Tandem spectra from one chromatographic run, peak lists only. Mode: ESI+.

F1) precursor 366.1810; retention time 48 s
ProductMz|RelativeIntensity %
105.070|48
120.080|71
122.097|58
181.094|67
203.102|82
224.160|46
234.126|49
235.111|95
245.095|100
251.149|47

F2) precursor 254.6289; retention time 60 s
ProductMz|RelativeIntensity %
84.042|30
84.081|27
148.109|38
169.056|29
171.080|32
171.150|31
207.116|45
227.109|100
236.129|81
237.131|51

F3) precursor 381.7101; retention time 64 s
ProductMz|RelativeIntensity %
110.070|22
129.102|18
136.076|100
181.097|18
215.134|36
239.150|18
240.135|20
257.161|16
292.131|38
380.192|49

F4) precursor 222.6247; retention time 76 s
ProductMz|RelativeIntensity %
84.025|19
108.046|20
115.085|19
130.051|100
140.082|14
170.136|14
173.129|36
185.167|17
201.125|35
214.109|17

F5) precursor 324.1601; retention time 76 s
ProductMz|RelativeIntensity %
183.149|21
195.107|18
207.112|30
211.107|17
229.152|37
230.150|24
272.132|100
273.143|28
301.130|18
324.158|47

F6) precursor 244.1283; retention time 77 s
ProductMz|RelativeIntensity %
120.067|12
129.102|12
130.079|13
146.058|15
147.074|14
159.094|12
201.126|13
217.125|18
242.121|13
244.128|100

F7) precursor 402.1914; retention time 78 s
ProductMz|RelativeIntensity %
102.054|53
148.060|100
188.072|15
203.106|20
230.115|36
235.094|70
332.147|80
373.169|24
400.194|22
400.233|36

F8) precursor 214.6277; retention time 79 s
ProductMz|RelativeIntensity %
86.097|33
118.083|24
130.049|100
147.079|29
157.135|20
169.129|27
178.095|24
181.095|21
199.117|29
211.152|25

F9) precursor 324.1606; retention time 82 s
ProductMz|RelativeIntensity %
144.077|21
161.105|28
181.056|19
183.150|66
195.077|19
200.154|27
229.111|30
229.153|100
230.153|19
272.131|88

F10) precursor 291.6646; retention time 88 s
ProductMz|RelativeIntensity %
84.044|18
118.084|42
129.102|100
201.104|15
215.137|67
216.135|17
240.100|34
240.131|75
247.156|16
283.154|33

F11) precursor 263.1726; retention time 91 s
ProductMz|RelativeIntensity %
104.049|12
130.081|14
147.111|15
157.132|100
185.131|50
203.080|11
226.156|13
244.164|84
245.090|43
245.167|15

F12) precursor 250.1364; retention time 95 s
ProductMz|RelativeIntensity %
104.053|19
110.072|24
120.061|26
120.079|100
129.100|27
156.077|56
166.062|18
219.151|61
235.119|51
247.138|39

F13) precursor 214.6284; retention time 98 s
ProductMz|RelativeIntensity %
84.049|10
101.064|9
115.083|10
129.068|10
130.050|100
131.052|8
147.078|8
157.132|23
166.121|7
185.130|16

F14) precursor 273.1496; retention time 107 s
ProductMz|RelativeIntensity %
84.082|27
88.036|20
101.066|34
106.046|32
155.078|25
186.117|21
215.136|23
230.064|21
230.112|100
266.111|24

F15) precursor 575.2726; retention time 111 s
ProductMz|RelativeIntensity %
199.107|14
227.102|37
244.093|17
244.126|35
245.096|13
373.135|14
428.217|12
486.222|10
573.286|44
575.280|100

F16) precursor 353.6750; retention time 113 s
ProductMz|RelativeIntensity %
120.082|12
127.086|47
129.101|15
147.111|19
175.088|100
203.085|53
235.109|10
245.073|12
260.195|36
263.100|12

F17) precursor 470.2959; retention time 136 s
ProductMz|RelativeIntensity %
181.098|46
183.148|28
211.145|20
217.115|10
229.099|37
244.130|32
245.114|31
260.161|11
357.210|14
470.298|100

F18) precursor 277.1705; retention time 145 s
ProductMz|RelativeIntensity %
86.094|31
107.048|32
129.101|35
130.045|30
136.079|25
183.148|100
197.125|24
211.144|84
227.102|58
244.128|93

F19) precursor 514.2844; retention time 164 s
ProductMz|RelativeIntensity %
183.146|6
185.125|6
213.126|5
215.137|13
229.152|100
230.156|15
244.120|9
245.127|6
367.233|7
512.310|13

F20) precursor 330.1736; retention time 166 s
ProductMz|RelativeIntensity %
102.053|14
116.069|13
120.079|8
148.061|24
171.111|23
217.132|31
227.101|10
245.114|100
246.116|17
268.164|17

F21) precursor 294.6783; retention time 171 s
ProductMz|RelativeIntensity %
86.092|7
116.070|91
117.071|8
122.066|7
183.144|10
235.156|45
236.155|9
263.147|100
264.151|11
265.156|7

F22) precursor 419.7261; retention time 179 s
ProductMz|RelativeIntensity %
155.081|7
183.147|12
213.085|8
217.133|11
230.112|100
231.116|11
245.128|10
252.134|6
337.221|9
365.218|15

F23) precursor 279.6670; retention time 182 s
ProductMz|RelativeIntensity %
86.096|10
120.043|9
120.081|100
166.085|80
169.134|20
171.149|62
180.100|15
196.118|13
199.144|46
263.138|23

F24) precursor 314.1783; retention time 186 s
ProductMz|RelativeIntensity %
86.094|19
116.067|16
127.084|16
217.134|70
218.135|19
229.154|27
245.126|100
246.131|19
270.181|12
302.145|21

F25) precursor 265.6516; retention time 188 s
ProductMz|RelativeIntensity %
86.094|58
115.083|23
127.087|76
128.095|16
132.095|17
155.081|100
217.134|38
245.126|36
252.134|25
256.144|22

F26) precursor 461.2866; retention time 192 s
ProductMz|RelativeIntensity %
171.111|33
199.103|38
223.159|35
227.101|31
229.153|83
244.129|29
245.114|40
251.148|43
344.178|27
461.282|100

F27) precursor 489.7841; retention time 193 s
ProductMz|RelativeIntensity %
116.070|9
173.127|38
201.124|18
226.117|16
229.154|66
230.156|12
326.208|100
327.205|18
340.164|32
453.247|25

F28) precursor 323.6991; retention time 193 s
ProductMz|RelativeIntensity %
116.068|87
117.075|8
162.106|8
180.111|100
181.118|12
209.128|6
275.180|6
293.195|18
321.194|34
322.182|6

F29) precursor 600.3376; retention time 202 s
ProductMz|RelativeIntensity %
197.127|27
215.138|27
225.123|27
229.154|47
230.111|10
245.137|19
273.132|25
372.193|19
598.333|17
600.335|100

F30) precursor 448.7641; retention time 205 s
ProductMz|RelativeIntensity %
116.069|100
171.149|24
199.144|28
217.136|10
222.119|10
229.155|10
231.169|11
250.117|16
279.162|13
342.177|20

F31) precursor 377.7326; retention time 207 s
ProductMz|RelativeIntensity %
116.070|13
169.135|14
195.143|20
197.127|17
229.153|100
263.141|19
265.160|13
282.194|27
290.139|26
296.198|18

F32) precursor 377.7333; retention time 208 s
ProductMz|RelativeIntensity %
86.099|8
116.073|9
183.145|8
229.121|10
229.153|100
230.158|12
263.142|9
265.164|10
282.190|13
290.138|9

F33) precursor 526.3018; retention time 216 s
ProductMz|RelativeIntensity %
116.071|32
171.088|25
215.137|50
227.154|52
229.153|61
244.132|25
312.169|31
395.225|48
524.283|22
526.300|100

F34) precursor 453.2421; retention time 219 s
ProductMz|RelativeIntensity %
110.065|63
116.073|42
166.086|100
215.132|42
229.117|54
229.141|84
229.154|90
231.172|50
245.126|60
329.126|50

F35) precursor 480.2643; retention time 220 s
ProductMz|RelativeIntensity %
110.072|25
116.070|81
120.083|27
143.118|29
183.151|29
223.107|58
229.153|100
244.128|29
245.126|22
383.220|26

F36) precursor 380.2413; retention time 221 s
ProductMz|RelativeIntensity %
116.071|7
166.088|5
180.113|100
181.113|9
229.154|92
230.160|9
244.138|6
293.197|14
314.700|6
321.192|25

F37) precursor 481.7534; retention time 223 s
ProductMz|RelativeIntensity %
120.084|100
169.138|28
217.135|36
223.107|59
224.110|28
227.106|29
228.105|30
229.152|93
245.127|59
360.193|30

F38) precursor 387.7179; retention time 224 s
ProductMz|RelativeIntensity %
116.070|17
120.079|10
167.087|9
199.141|12
215.115|13
215.138|11
229.116|15
229.151|100
245.140|19
302.157|21

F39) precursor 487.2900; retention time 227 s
ProductMz|RelativeIntensity %
116.069|49
188.146|36
209.133|39
211.139|52
215.138|84
229.155|70
245.166|100
326.209|35
374.207|83
485.270|32

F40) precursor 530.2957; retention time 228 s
ProductMz|RelativeIntensity %
116.070|23
120.077|12
163.032|11
187.089|10
215.137|18
229.152|100
245.139|16
263.133|10
284.141|16
530.296|56

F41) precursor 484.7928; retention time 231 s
ProductMz|RelativeIntensity %
96.907|20
116.068|36
132.105|54
171.116|28
197.134|18
227.087|23
229.101|19
229.151|100
263.137|22
326.205|20

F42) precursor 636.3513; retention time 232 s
ProductMz|RelativeIntensity %
120.081|24
166.084|96
171.148|30
199.145|18
229.154|31
245.123|29
265.156|26
342.183|19
491.248|100
583.325|39

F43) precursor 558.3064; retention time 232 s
ProductMz|RelativeIntensity %
163.049|14
199.112|15
215.138|44
219.111|25
227.103|19
229.156|24
236.140|92
264.092|17
264.132|100
360.194|28

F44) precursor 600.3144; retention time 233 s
ProductMz|RelativeIntensity %
229.155|45
230.114|53
247.118|59
275.114|37
326.207|33
360.194|27
372.165|40
485.249|100
486.255|28
600.310|37

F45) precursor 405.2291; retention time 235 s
ProductMz|RelativeIntensity %
147.071|21
223.147|20
227.105|21
229.128|46
239.171|25
243.141|38
244.128|100
245.124|40
342.218|24
370.209|27

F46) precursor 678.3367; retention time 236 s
ProductMz|RelativeIntensity %
183.147|53
211.142|39
240.051|34
258.063|47
325.138|69
326.206|81
353.137|45
450.185|24
563.270|36
678.335|100

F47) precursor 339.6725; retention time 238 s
ProductMz|RelativeIntensity %
90.047|7
116.071|100
118.067|7
229.155|7
240.040|8
254.091|7
258.059|24
280.215|7
325.139|56
326.138|16

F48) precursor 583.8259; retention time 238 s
ProductMz|RelativeIntensity %
227.100|45
229.153|46
241.152|54
244.128|32
245.126|32
342.183|40
344.185|100
345.183|59
360.188|68
361.194|42

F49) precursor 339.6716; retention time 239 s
ProductMz|RelativeIntensity %
116.070|100
181.138|11
182.150|11
183.149|12
230.058|14
231.120|16
240.046|14
258.062|23
259.063|17
325.144|47

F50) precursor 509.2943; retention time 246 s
ProductMz|RelativeIntensity %
116.066|29
229.157|50
253.157|13
281.148|100
283.104|14
326.195|14
366.236|24
394.227|71
399.149|14
509.289|15

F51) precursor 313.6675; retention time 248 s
ProductMz|RelativeIntensity %
116.070|100
160.045|10
183.147|8
188.045|7
206.055|16
211.142|9
273.134|91
274.145|16
301.127|50
302.134|12

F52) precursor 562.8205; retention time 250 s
ProductMz|RelativeIntensity %
116.067|43
118.089|55
199.141|83
227.108|36
229.154|56
244.130|37
245.124|54
342.186|64
344.178|100
455.260|50

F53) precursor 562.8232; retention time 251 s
ProductMz|RelativeIntensity %
199.108|92
199.144|100
217.119|35
227.107|38
229.147|33
229.167|38
230.167|48
245.128|41
344.187|65
346.182|34

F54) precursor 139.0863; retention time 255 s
ProductMz|RelativeIntensity %
96.071|9
98.978|8
121.077|20
139.084|100

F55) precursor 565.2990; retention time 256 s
ProductMz|RelativeIntensity %
193.097|30
199.140|12
221.093|33
226.124|13
230.076|10
230.114|100
231.118|14
243.133|13
344.180|25
468.249|13

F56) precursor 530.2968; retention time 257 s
ProductMz|RelativeIntensity %
118.082|24
211.132|27
217.131|27
226.117|45
229.147|100
235.110|27
265.139|27
271.124|24
527.281|32
530.302|69

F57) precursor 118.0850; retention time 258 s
ProductMz|RelativeIntensity %
94.946|25
118.087|100

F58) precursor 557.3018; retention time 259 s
ProductMz|RelativeIntensity %
85.043|9
101.071|9
229.153|16
245.113|100
246.107|14
259.180|22
342.195|10
360.195|19
455.265|16
482.237|9

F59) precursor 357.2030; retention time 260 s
ProductMz|RelativeIntensity %
121.105|18
148.116|20
164.934|17
167.156|24
179.050|21
183.103|17
229.149|38
247.118|100
275.112|48
276.120|23

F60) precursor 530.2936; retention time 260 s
ProductMz|RelativeIntensity %
184.128|64
213.052|59
229.166|100
267.132|95
304.207|78
340.096|78
366.249|92
367.186|62
396.687|65
412.136|69

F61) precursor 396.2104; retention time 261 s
ProductMz|RelativeIntensity %
116.064|12
183.138|10
212.130|12
229.152|100
230.158|19
258.063|29
325.135|26
326.143|15
353.141|27
394.135|9

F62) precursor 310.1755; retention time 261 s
ProductMz|RelativeIntensity %
113.093|21
164.109|30
165.109|17
167.126|17
191.036|20
193.100|100
205.871|18
235.068|22
264.175|58
265.160|33

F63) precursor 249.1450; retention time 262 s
ProductMz|RelativeIntensity %
176.123|11
249.144|100

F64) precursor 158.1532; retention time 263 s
ProductMz|RelativeIntensity %
102.092|5
158.155|100

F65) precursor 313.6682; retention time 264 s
ProductMz|RelativeIntensity %
116.071|100
117.074|9
183.152|7
205.069|7
206.058|16
211.142|6
231.125|6
273.134|72
274.139|5
301.128|30

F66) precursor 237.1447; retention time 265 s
ProductMz|RelativeIntensity %
120.079|6
163.076|6
166.085|5
180.993|4
219.032|11
237.146|100

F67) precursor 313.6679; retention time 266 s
ProductMz|RelativeIntensity %
86.090|18
116.070|68
117.080|20
173.064|16
183.152|22
206.056|29
259.120|19
273.132|100
279.204|16
301.127|22

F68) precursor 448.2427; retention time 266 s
ProductMz|RelativeIntensity %
86.095|34
101.074|38
116.072|65
188.098|31
221.092|50
235.146|100
286.180|31
298.101|35
334.174|36
446.228|37

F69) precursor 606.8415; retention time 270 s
ProductMz|RelativeIntensity %
116.065|14
160.115|16
229.148|12
259.182|13
287.166|15
326.145|12
344.179|100
345.181|20
455.265|18
583.321|27

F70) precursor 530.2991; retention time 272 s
ProductMz|RelativeIntensity %
155.084|40
227.123|23
228.135|26
229.071|26
229.153|100
265.080|26
271.190|24
303.154|32
423.175|25
530.299|45

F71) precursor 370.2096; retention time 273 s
ProductMz|RelativeIntensity %
86.098|9
160.049|8
183.147|12
206.057|13
229.156|95
230.160|11
273.135|100
274.135|13
301.131|36
302.122|7

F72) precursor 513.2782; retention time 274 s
ProductMz|RelativeIntensity %
116.072|31
171.143|30
171.155|29
245.107|100
295.164|44
380.208|30
392.231|40
414.221|29
472.228|25
511.284|28

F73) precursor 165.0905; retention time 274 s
ProductMz|RelativeIntensity %
107.060|8
111.119|9
120.053|8
120.071|11
120.081|10
121.078|10
135.081|10
165.090|100

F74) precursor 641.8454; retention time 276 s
ProductMz|RelativeIntensity %
227.086|45
229.162|37
243.103|21
343.180|36
344.181|100
345.185|50
348.197|32
434.230|32
472.224|23
601.006|26

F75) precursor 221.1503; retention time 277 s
ProductMz|RelativeIntensity %
199.029|11
212.039|10
221.149|100

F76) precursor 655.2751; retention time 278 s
ProductMz|RelativeIntensity %
244.126|80
248.127|35
300.147|32
316.153|43
344.188|31
478.225|34
537.241|28
584.231|31
653.401|76
655.279|100

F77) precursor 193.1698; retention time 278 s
ProductMz|RelativeIntensity %
105.071|26
133.102|14
193.166|100

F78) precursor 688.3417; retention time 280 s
ProductMz|RelativeIntensity %
183.153|40
222.064|47
240.070|83
268.075|77
326.202|100
335.154|57
336.150|60
363.142|60
573.277|45
574.277|41

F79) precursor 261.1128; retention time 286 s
ProductMz|RelativeIntensity %
188.123|83
220.110|100
236.123|68
236.937|81
237.829|24

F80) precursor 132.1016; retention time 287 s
ProductMz|RelativeIntensity %
86.098|21
132.100|100

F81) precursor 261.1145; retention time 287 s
ProductMz|RelativeIntensity %
151.074|100
188.151|55
207.186|71
219.115|55
241.274|52
243.190|93
259.131|36

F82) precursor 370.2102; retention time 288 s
ProductMz|RelativeIntensity %
116.067|5
188.045|7
206.057|29
211.143|29
229.155|100
230.156|18
231.129|10
273.132|75
274.114|7
301.132|33

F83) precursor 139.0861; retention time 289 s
ProductMz|RelativeIntensity %
98.094|12
120.027|14
121.077|11
139.084|100

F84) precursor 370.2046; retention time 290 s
ProductMz|RelativeIntensity %
188.042|12
189.053|9
206.058|9
212.143|16
229.151|100
230.156|11
273.133|27
301.127|24
302.104|11
309.187|8

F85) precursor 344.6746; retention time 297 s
ProductMz|RelativeIntensity %
93.043|12
116.068|100
183.141|15
222.075|15
250.053|22
267.089|15
268.074|48
269.075|22
335.148|67
336.153|29

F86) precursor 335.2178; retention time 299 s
ProductMz|RelativeIntensity %
119.052|10
155.152|9
163.096|10
165.051|17
182.080|100
183.089|10
223.071|13
230.093|10
291.046|12
318.208|13

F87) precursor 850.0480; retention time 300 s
ProductMz|RelativeIntensity %
233.009|23
274.116|23
292.810|25
365.189|28
431.937|31
462.985|23
597.060|26
675.969|43
808.019|100
809.026|28

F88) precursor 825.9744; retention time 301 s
ProductMz|RelativeIntensity %
120.075|15
173.942|14
263.895|14
337.868|17
342.207|16
451.956|14
470.891|17
543.906|14
581.944|16
825.971|100

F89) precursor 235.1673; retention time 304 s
ProductMz|RelativeIntensity %
193.094|2
226.047|9
235.164|100

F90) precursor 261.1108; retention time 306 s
ProductMz|RelativeIntensity %
197.130|16
202.080|11
221.033|9
232.929|12
239.064|13
243.122|9
261.110|100

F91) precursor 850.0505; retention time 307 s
ProductMz|RelativeIntensity %
250.910|27
299.931|22
467.239|28
512.983|29
563.967|21
635.892|21
675.978|42
807.996|100
808.923|29
809.005|47

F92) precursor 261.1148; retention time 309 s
ProductMz|RelativeIntensity %
189.099|33
215.038|32
233.111|19
243.197|12
256.042|13
261.118|100

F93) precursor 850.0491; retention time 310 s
ProductMz|RelativeIntensity %
120.085|22
237.122|24
454.946|23
462.023|21
573.876|20
578.111|21
656.949|22
675.988|40
808.003|100
809.009|30

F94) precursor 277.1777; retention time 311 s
ProductMz|RelativeIntensity %
149.037|89
230.947|54
243.170|35
258.016|56
260.119|100
266.096|78

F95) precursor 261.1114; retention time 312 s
ProductMz|RelativeIntensity %
85.083|23
107.051|16
136.083|17
147.041|25
214.944|12
216.131|17
217.116|26
244.127|22
245.121|22
261.110|100

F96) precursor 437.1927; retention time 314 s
ProductMz|RelativeIntensity %
244.168|4
251.013|3
298.085|2
300.994|1
303.122|2
335.113|3
407.240|6
431.505|2
435.200|2
437.194|100

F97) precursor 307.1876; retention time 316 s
ProductMz|RelativeIntensity %
181.059|9
272.918|17
273.123|13
304.918|9
305.149|27
307.190|100

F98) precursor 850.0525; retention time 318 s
ProductMz|RelativeIntensity %
216.942|19
230.140|18
245.923|24
438.206|17
530.253|16
533.223|23
588.309|18
808.002|100
809.017|32
850.060|30

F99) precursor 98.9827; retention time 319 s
ProductMz|RelativeIntensity %
98.984|100
99.075|16

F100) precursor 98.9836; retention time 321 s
ProductMz|RelativeIntensity %
94.611|4
98.983|100

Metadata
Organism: Staphylococcus epidermidis
MS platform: maXis
Study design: Staphylococcus strains isolated from healthy human skin were cultured and their extracts analysed by LC-MS/MS. The data were used to find non-ribosomal peptides (e.g. lugdunin) by matching spectra to genomes. Some extracts were cleaned with a phospholipid removal kit and others were not.
Extract: methanol
Material: bacterial culture supernatant extract
Medium: Tryptic Soy Broth
Setting: healthy human skin isolate
Project: Staphylococcus healthy skin isolates
